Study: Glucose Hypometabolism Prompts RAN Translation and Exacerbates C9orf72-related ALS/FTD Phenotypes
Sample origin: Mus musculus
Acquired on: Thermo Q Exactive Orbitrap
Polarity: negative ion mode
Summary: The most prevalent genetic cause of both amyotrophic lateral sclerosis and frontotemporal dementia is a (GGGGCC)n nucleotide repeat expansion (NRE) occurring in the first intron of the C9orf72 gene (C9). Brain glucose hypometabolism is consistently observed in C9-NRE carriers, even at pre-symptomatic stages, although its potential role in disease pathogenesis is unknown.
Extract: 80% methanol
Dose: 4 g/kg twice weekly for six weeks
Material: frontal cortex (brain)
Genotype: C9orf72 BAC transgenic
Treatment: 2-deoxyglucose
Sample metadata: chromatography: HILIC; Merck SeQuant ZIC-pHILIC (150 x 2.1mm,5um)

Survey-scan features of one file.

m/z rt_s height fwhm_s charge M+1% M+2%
292.031 565 2.1e4 48 - - -
227.201 565 2.0e4 18 - - -
235.953 566 3.1e5 18 - - -
393.080 566 2.6e5 7 1 13 -
170.997 566 2.1e5 21 - - -
344.038 566 5.1e4 7 - - -
327.960 566 4.7e4 6 - - -
236.953 566 3.6e4 15 - - -
431.104 566 3.6e4 10 - - -
369.993 566 3.5e4 5 - - -
302.000 566 3.1e4 10 - - -
212.835 566 3.0e4 28 - - -
279.098 566 2.9e4 24 - - -
119.069 566 2.3e4 38 - - -
204.088 566 2.2e4 7 - - -
429.088 566 2.2e4 9 - - -
327.012 568 2.0e5 9 - - -
275.054 568 1.7e5 15 - - -
217.083 568 1.6e5 11 - - -
255.018 568 1.3e5 11 - - -
305.081 568 9.9e4 23 1 19 -
398.119 568 9.8e4 11 - - -
253.009 568 6.1e4 10 - - -
410.098 568 5.8e4 6 - - -
277.051 568 5.1e4 15 - - -
228.087 568 3.9e4 10 - - -
338.004 568 3.4e4 6 - - -
217.029 568 2.7e4 11 - - -
237.950 568 2.6e4 15 - - -
210.033 568 2.6e4 16 - - -
400.099 568 2.5e4 5 - - -
250.056 568 2.5e4 38 - - -
251.041 568 2.3e4 24 - - -
226.012 569 1.6e5 61 - - -
302.073 569 1.5e5 7 - - -
215.033 569 1.0e5 10 - - -
241.094 569 9.9e4 11 - - -
421.028 569 9.5e4 10 - - -
221.066 569 8.9e4 58 - - -
320.062 569 6.0e4 12 - - -
356.065 569 5.0e4 5 - - -
329.030 569 4.8e4 10 - - -
367.099 569 3.8e4 5 - - -
364.052 569 2.8e4 12 - - -
338.099 569 2.3e4 5 - - -
128.040 569 2.3e4 44 - - -
166.014 569 2.0e4 7 - - -
175.072 570 2.7e5 8 - - -
164.039 570 1.2e5 14 - - -
232.094 570 1.0e5 11 - - -
347.025 570 8.5e4 22 - - -
540.216 570 6.8e4 11 - - -
784.149 570 6.4e4 13 - - -
242.052 570 5.8e4 7 - - -
469.168 570 5.5e4 10 - - -
302.052 570 4.5e4 10 - - -
170.082 570 3.0e4 35 - - -
118.014 570 2.6e4 10 - - -
201.124 570 2.5e4 5 - - -
134.865 570 2.5e4 7 - - -
573.219 571 1.4e5 10 1 23 -
169.098 571 1.3e5 25 - - -
318.096 571 1.1e5 8 - - -
100.004 571 9.4e4 138 - - -
171.006 571 9.3e4 8 - - -
125.900 571 8.6e4 13 - - -
324.057 571 8.4e4 11 - - -
237.124 571 7.7e4 56 - - -
431.141 571 6.7e4 7 - - -
132.868 571 5.6e4 11 - - -
104.035 571 5.4e4 81 - - -
203.104 571 4.6e4 7 - - -
286.069 571 4.5e4 6 - - -
276.018 571 3.6e4 12 - - -
177.034 571 3.4e4 10 - - -
274.177 571 3.3e4 6 - - -
100.012 571 3.2e4 25 - - -
223.039 571 2.9e4 23 - - -
479.199 571 2.7e4 7 - - -
278.088 571 2.6e4 7 - - -
338.055 571 2.5e4 5 - - -
215.056 571 2.3e4 12 - - -
302.101 572 2.6e5 11 1 12 -
413.131 572 7.1e4 8 - - -
98.967 572 3.9e4 64 - - -
79.031 572 2.9e4 8 - - -
227.092 572 2.9e4 25 - - -
142.014 572 2.5e4 65 - - -
133.052 572 2.4e4 56 - - -
292.072 574 2.6e5 11 1 9 34
370.146 574 1.3e5 13 - - -
644.267 574 1.1e5 11 1 25 -
149.944 574 4.9e4 52 - - -
306.046 574 4.8e4 11 - - -
153.019 574 4.6e4 68 - - -
125.044 574 2.8e4 65 - - -
214.044 574 2.7e4 8 - - -
119.001 574 2.6e4 49 - - -
284.267 574 2.4e4 33 - - -
346.127 575 9.5e4 10 - - -
775.336 575 9.0e4 8 1 31 -
304.068 575 4.6e4 11 - - -
245.114 575 3.4e4 7 - - -
338.120 575 2.5e4 7 - - -
159.102 575 2.5e4 96 - - -
518.234 576 1.9e5 11 1 27 -
911.442 576 1.0e5 8 - - -
342.054 576 9.9e4 16 - - -
341.150 576 6.5e4 23 - - -
202.072 576 3.0e4 46 - - -
185.118 576 2.6e4 12 - - -
178.051 576 2.5e4 48 - - -
199.097 576 2.3e4 87 - - -
228.030 576 2.1e4 14 - - -
649.303 577 3.2e5 10 1 29 -
130.023 577 3.1e5 4 - - -
130.055 577 1.3e5 8 - - -
780.373 577 9.8e4 12 1 40 -
245.043 577 4.1e4 11 - - -
168.030 577 3.2e4 104 - - -
172.061 577 2.4e4 66 - - -
273.109 577 2.1e4 6 - - -
149.045 578 3.2e5 30 - - -
97.028 578 7.7e4 11 - - -
115.015 578 3.9e4 36 - - -
268.105 578 2.8e4 7 - - -
166.039 580 3.4e5 12 - - -
297.108 580 1.4e5 11 - - -
262.128 580 1.1e5 10 - - -
916.478 580 1.0e5 11 1 34 -
220.094 580 9.2e4 7 - - -
321.105 580 8.0e4 14 - - -
299.087 580 7.9e4 20 - - -
135.031 580 7.7e4 28 - - -
150.019 580 3.5e4 58 - - -
134.025 580 2.8e4 96 - - -
291.027 580 2.7e4 7 - - -
785.408 581 2.9e5 12 1 33 -
226.050 581 1.6e5 13 - - -
187.097 581 1.4e5 14 - - -
288.051 581 1.2e5 18 - - -
168.036 581 1.1e5 12 - - -
299.105 581 5.2e4 7 - - -
391.020 581 3.2e4 67 - - -
690.316 581 2.9e4 8 - - -
135.050 581 2.7e4 64 - - -
122.025 582 1.9e5 19 - - -
110.036 582 1.8e5 48 - - -
283.029 582 1.5e5 13 - - -
152.044 582 1.4e5 29 - - -
228.039 582 8.3e4 18 - - -
159.066 582 7.7e4 91 - - -
359.099 582 6.0e4 13 - - -
213.068 582 5.3e4 20 - - -
88.045 582 4.6e4 13 - - -
313.004 582 4.3e4 22 - - -
149.024 582 4.2e4 40 - - -
119.039 582 4.1e4 33 - - -
279.035 582 4.1e4 12 - - -
282.033 582 3.4e4 11 - - -
150.056 582 3.3e4 30 - - -
99.045 582 3.1e4 27 - - -
143.046 582 3.0e4 52 - - -
148.040 582 2.0e4 16 - - -
108.020 583 2.4e5 22 - - -
211.083 583 2.3e5 10 - - -
130.102 583 2.1e5 7 - - -
88.043 583 2.0e5 11 - - -
211.039 583 1.6e5 11 - - -
310.125 583 1.3e5 23 - - -
293.997 583 9.4e4 18 - - -
125.900 583 7.5e4 7 - - -
118.918 583 6.6e4 24 - - -
361.007 583 6.3e4 11 - - -
322.089 583 6.3e4 18 - - -
113.048 583 5.7e4 28 - - -
89.002 583 5.6e4 19 - - -
297.046 583 5.5e4 14 - - -
215.115 583 4.7e4 12 - - -
96.020 583 4.6e4 19 - - -
273.120 583 3.6e4 11 - - -
301.067 583 3.2e4 7 - - -
220.082 583 3.1e4 8 - - -
113.061 583 3.1e4 81 - - -
185.045 583 2.9e4 46 - - -
208.993 583 2.8e4 5 - - -
246.044 584 9.7e4 16 - - -
190.072 584 6.4e4 13 - - -
228.064 584 5.5e4 14 - - -
202.083 584 3.9e4 8 - - -
272.074 584 3.8e4 8 - - -
427.146 584 3.1e4 6 - - -
97.004 584 3.1e4 21 - - -
250.072 584 3.0e4 7 - - -
138.031 584 2.4e4 77 - - -
304.027 586 1.6e5 25 - - -
676.321 586 7.3e4 16 - - -
248.071 586 6.9e4 12 - - -
359.150 586 5.1e4 12 - - -
266.070 586 5.0e4 16 - - -
201.077 586 3.5e4 29 - - -
253.093 586 3.4e4 17 - - -
430.147 586 3.3e4 17 - - -
807.390 586 2.4e4 14 - - -
165.030 586 2.1e4 45 - - -
155.008 586 2.1e4 14 - - -
228.081 587 2.2e5 13 - - -
284.117 587 1.0e5 24 - - -
115.076 587 7.0e4 31 - - -
358.135 587 6.0e4 12 - - -
329.071 587 4.9e4 7 - - -
238.050 587 4.2e4 13 - - -
356.167 587 4.0e4 7 - - -
112.055 587 3.9e4 27 - - -
274.129 587 3.3e4 7 - - -
172.025 587 3.0e4 23 - - -
158.126 587 2.9e4 76 - - -
87.045 587 2.5e4 63 - - -
181.062 587 2.4e4 16 - - -
112.083 587 2.3e4 19 - - -
163.015 587 2.2e4 25 - - -
153.055 587 2.0e4 12 - - -
125.018 588 3.1e5 12 - - -
118.017 588 9.5e4 10 - - -
169.007 588 4.2e4 11 - - -
112.047 588 3.4e4 18 - - -
118.043 588 3.3e4 5 - - -
113.055 589 2.3e5 29 - - -
214.039 589 1.6e5 11 1 15 -
378.104 589 8.9e4 10 - - -
545.252 589 7.4e4 19 - - -
141.980 589 6.6e4 10 - - -
166.018 589 6.5e4 30 - - -
300.001 589 6.0e4 10 - - -
249.120 589 4.9e4 12 - - -
98.007 589 3.8e4 10 - - -
215.092 589 3.5e4 46 - - -
335.073 589 3.4e4 7 - - -
112.015 589 3.1e4 47 - - -
238.108 589 2.9e4 31 - - -
130.957 589 2.7e4 27 - - -
112.020 589 2.3e4 11 - - -
414.183 589 2.1e4 12 - - -
74.025 590 3.4e5 11 - - -
72.009 590 1.9e5 11 - - -
344.156 590 1.6e5 8 - - -
212.023 590 1.1e5 8 - - -
328.078 590 1.0e5 15 - - -
148.033 590 9.8e4 56 - - -
436.164 590 9.7e4 12 - - -
346.089 590 7.4e4 16 - - -
119.048 590 7.4e4 10 - - -
245.114 590 6.3e4 10 - - -
228.009 590 5.3e4 48 - - -
318.012 590 5.3e4 10 - - -
170.044 590 5.0e4 24 - - -
188.020 590 4.5e4 26 - - -
86.025 590 3.8e4 37 - - -
372.150 590 3.8e4 8 - - -
134.865 590 3.7e4 28 - - -
230.067 590 3.3e4 10 - - -
327.104 590 3.3e4 8 - - -
353.083 590 3.2e4 12 - - -
277.086 590 2.4e4 7 - - -
203.056 590 2.3e4 35 - - -
206.030 592 2.6e5 34 - - -
293.015 592 1.4e5 10 1 23 -
225.098 592 1.4e5 12 - - -
122.976 592 1.0e5 28 - - -
294.013 592 1.0e5 12 - - -
253.031 592 1.0e5 37 - - -
132.868 592 8.4e4 23 - - -
125.047 592 8.1e4 30 - - -
130.014 592 7.9e4 29 - - -
215.033 592 7.6e4 12 - - -
290.088 592 7.5e4 11 - - -
188.067 592 4.1e4 10 - - -
280.067 592 3.6e4 6 - - -
262.056 592 3.6e4 10 - - -
242.051 592 3.4e4 12 - - -
217.029 592 2.5e4 11 - - -
191.010 592 2.5e4 17 - - -
131.023 592 2.3e4 18 - - -
171.041 592 2.0e4 7 - - -
122.025 593 1.7e5 11 - - -
89.027 593 6.6e4 31 - - -
125.900 593 5.1e4 6 - - -
193.023 593 5.0e4 30 - - -
184.028 593 4.5e4 10 - - -
128.046 593 4.2e4 25 - - -
237.008 593 4.0e4 15 - - -
112.012 593 3.9e4 24 - - -
162.041 593 3.8e4 16 - - -
334.125 593 3.6e4 7 - - -
155.059 593 3.2e4 18 - - -
259.104 593 2.7e4 10 - - -
589.215 593 2.0e4 6 - - -
235.953 594 2.9e5 19 - - -
73.029 594 2.4e5 17 - - -
271.102 594 2.2e5 11 - - -
193.071 594 2.1e5 11 1 12 -
328.027 594 1.8e5 15 - - -
283.068 594 1.3e5 12 - - -
305.011 594 8.6e4 11 - - -
242.016 594 8.1e4 8 - - -
369.993 594 7.0e4 11 - - -
305.062 594 5.5e4 11 - - -
234.098 594 4.4e4 8 - - -
262.005 594 3.7e4 9 - - -
213.026 594 3.4e4 31 - - -
139.007 594 2.8e4 24 - - -
172.098 594 2.1e4 15 - - -
369.067 595 9.9e4 10 - - -
323.072 595 8.0e4 10 - - -
307.113 595 8.0e4 13 - - -
307.067 595 7.9e4 11 - - -
270.994 595 7.9e4 11 - - -
259.091 595 6.9e4 10 - - -
200.053 595 5.7e4 15 - - -
315.093 595 4.5e4 7 - - -
347.061 595 4.3e4 11 - - -
236.953 595 3.5e4 17 - - -
199.170 595 3.2e4 34 - - -
124.051 595 2.6e4 19 - - -
252.984 596 8.6e4 10 - - -
83.014 596 5.0e4 56 - - -
223.082 596 4.5e4 16 - - -
325.077 596 4.3e4 7 - - -
330.023 596 4.0e4 16 - - -
119.030 596 3.5e4 13 - - -
174.077 596 3.3e4 15 - - -
295.102 596 3.1e4 9 - - -
152.071 596 2.4e4 29 - - -
163.061 596 2.4e4 16 - - -
127.999 596 2.1e4 8 - - -
227.201 596 2.1e4 15 - - -
309.046 598 3.2e5 11 1 12 -
239.003 598 2.0e5 11 - - -
122.025 598 1.8e5 5 - - -
316.980 598 1.5e5 13 - - -
187.109 598 7.0e4 11 - - -
333.995 598 6.9e4 11 - - -
175.024 598 6.4e4 18 - - -
144.078 598 4.5e4 13 - - -
321.063 598 4.5e4 7 - - -
335.042 598 3.6e4 7 - - -
365.116 598 3.3e4 13 - - -
237.950 598 3.0e4 15 - - -
351.005 598 2.7e4 11 - - -
194.996 598 2.3e4 5 - - -
284.267 598 2.2e4 31 - - -
175.044 598 2.1e4 17 - - -
334.991 599 2.7e5 12 1 11 -
326.072 599 1.1e5 9 - - -
310.991 599 8.0e4 11 - - -
125.900 599 7.8e4 10 - - -
279.052 599 6.6e4 7 - - -
271.067 599 4.5e4 5 - - -
164.035 599 4.4e4 110 - - -
394.958 599 3.4e4 10 - - -
236.065 599 3.3e4 10 - - -
277.104 599 2.7e4 16 - - -
261.063 599 2.7e4 6 - - -
182.997 600 1.9e5 19 - - -
309.994 600 1.3e5 10 1 19 -
134.988 600 7.9e4 11 - - -
238.007 600 5.5e4 13 - - -
135.023 600 4.5e4 12 - - -
294.068 600 4.5e4 9 - - -
315.984 600 4.4e4 11 - - -
158.910 600 4.1e4 25 - - -
202.083 600 3.2e4 11 - - -
406.902 600 2.6e4 21 - - -
140.046 600 2.6e4 29 - - -
175.061 600 2.1e4 13 - - -
386.972 601 2.7e5 10 1 16 -
99.006 601 2.2e5 23 - - -
137.986 601 1.1e5 60 - - -
154.947 601 1.0e5 18 - - -
154.018 601 8.8e4 11 - - -
166.054 601 4.3e4 25 - - -
116.928 601 4.2e4 19 - - -
233.978 601 3.7e4 18 - - -
336.898 601 3.0e4 10 - - -
276.931 601 2.9e4 7 - - -
398.094 601 2.7e4 5 - - -
112.023 601 2.5e4 15 - - -
185.118 601 2.3e4 12 - - -
88.012 601 2.1e4 7 - - -
156.001 603 1.8e5 213 - - -
194.906 603 1.8e5 17 - - -
383.046 603 1.6e5 17 1 17 -
108.012 603 1.6e5 10 - - -
232.924 603 1.3e5 13 - - -
173.957 603 1.2e5 19 1 18 -
174.992 603 9.9e4 28 - - -
281.977 603 7.2e4 7 - - -
390.981 603 5.6e4 21 - - -
243.062 603 5.1e4 9 - - -
310.902 603 4.9e4 7 - - -
